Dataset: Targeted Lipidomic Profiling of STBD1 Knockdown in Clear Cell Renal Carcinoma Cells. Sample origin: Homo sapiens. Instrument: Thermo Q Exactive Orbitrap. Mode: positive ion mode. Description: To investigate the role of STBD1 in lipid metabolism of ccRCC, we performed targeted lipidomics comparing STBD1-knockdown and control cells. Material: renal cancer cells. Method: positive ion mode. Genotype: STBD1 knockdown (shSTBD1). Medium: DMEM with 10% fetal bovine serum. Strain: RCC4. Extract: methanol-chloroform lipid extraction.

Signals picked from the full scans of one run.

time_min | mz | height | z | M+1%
4.69 | 356.9095 | 3.9e4 | - | -
4.69 | 948.7196 | 2.8e4 | 1 | 44
4.71 | 681.3656 | 1.4e5 | 1 | 51
4.71 | 425.1978 | 4.3e4 | - | -
4.71 | 483.3776 | 4.2e4 | 2 | 73
4.71 | 453.1678 | 3.6e4 | - | -
4.71 | 294.8879 | 3.2e4 | - | -
4.71 | 272.9442 | 3.1e4 | - | -
4.71 | 637.3051 | 2.9e4 | - | -
4.71 | 1279.5715 | 2.8e4 | - | -
4.71 | 395.4055 | 2.7e4 | - | -
4.74 | 441.3552 | 6.2e5 | 1 | 27
4.74 | 419.3731 | 1.4e5 | 1 | 37
4.74 | 725.4412 | 8.0e4 | - | -
4.74 | 436.4001 | 3.6e4 | - | -
4.74 | 567.3808 | 3.1e4 | - | -
4.74 | 457.3291 | 2.9e4 | - | -
4.74 | 328.2564 | 2.4e4 | - | -
4.77 | 666.3713 | 7.4e5 | 1 | 50
4.77 | 680.3855 | 5.5e5 | 1 | 33
4.77 | 652.3528 | 5.3e5 | 1 | 37
4.77 | 694.3996 | 2.7e5 | 1 | 51
4.77 | 1061.6588 | 4.2e4 | - | -
4.77 | 904.6937 | 3.3e4 | - | -
4.77 | 292.2269 | 2.5e4 | - | -
4.77 | 696.3110 | 2.5e4 | - | -
4.80 | 665.3481 | 6.8e5 | - | -
4.80 | 684.3191 | 4.2e5 | 1 | 44
4.80 | 1263.5970 | 2.9e5 | 1 | 68
4.80 | 565.2484 | 7.4e4 | 1 | 38
4.80 | 664.3524 | 6.7e4 | - | -
4.80 | 424.8971 | 5.3e4 | - | -
4.80 | 430.9141 | 4.4e4 | - | -
4.80 | 394.3529 | 3.7e4 | - | -
4.80 | 726.2064 | 2.8e4 | - | -
4.80 | 251.1638 | 2.6e4 | - | -
4.80 | 980.2793 | 2.5e4 | - | -
4.82 | 557.5620 | 1.0e5 | - | -
4.82 | 736.4468 | 3.3e4 | - | -
4.82 | 295.9563 | 2.3e4 | - | -
